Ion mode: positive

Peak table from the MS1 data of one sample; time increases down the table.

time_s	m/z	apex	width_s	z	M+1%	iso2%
184	270.208	2.5e3	3	-	-	-
185	231.907	5.9e3	4	-	-	-
185	551.805	3.0e3	2	-	-	-
185	241.995	2.5e3	3	-	-	-
185	515.419	1.4e4	3	-	-	-
185	491.732	3.9e3	2	2	51	-
185	282.907	3.9e3	3	-	-	-
185	516.428	3.4e3	3	1	20	-
185	652.412	4.8e3	2	1	30	-
186	556.989	8.5e3	3	3	93	-
186	627.325	3.9e3	2	3	97	-
186	505.590	1.3e4	2	3	80	-
186	326.067	3.2e3	2	-	-	-
187	505.595	1.2e4	3	3	87	-
187	757.880	4.7e3	2	2	88	-
187	518.239	3.0e3	2	3	76	-
187	726.336	4.6e3	2	2	73	-
188	506.266	1.8e4	3	2	61	-
188	506.518	1.7e4	2	-	-	-
188	470.760	9.5e3	2	2	56	-
188	231.907	5.8e3	4	-	-	-
188	507.020	4.4e3	2	-	-	-
188	726.343	3.9e3	3	2	87	-
188	219.899	2.7e3	5	-	-	-
188	516.003	2.6e3	2	-	-	-
188	674.686	8.1e3	2	3	119	-
188	422.551	2.8e3	2	3	64	-
188	219.896	2.8e3	8	-	-	-
188	633.320	2.5e3	3	2	71	-
189	129.979	3.5e3	220	-	-	-
189	367.106	3.3e3	2	-	-	-
189	696.432	2.9e3	2	-	-	-
189	359.142	1.7e4	2	1	20	7
189	236.999	3.1e3	12	-	-	-
189	713.420	1.1e4	2	1	37	8
189	713.684	3.3e3	2	3	120	-
189	218.977	2.7e3	3	-	-	-
189	291.113	2.5e3	6	-	-	-
190	229.142	1.9e4	5	1	11	-
190	217.107	7.4e3	3	-	-	-
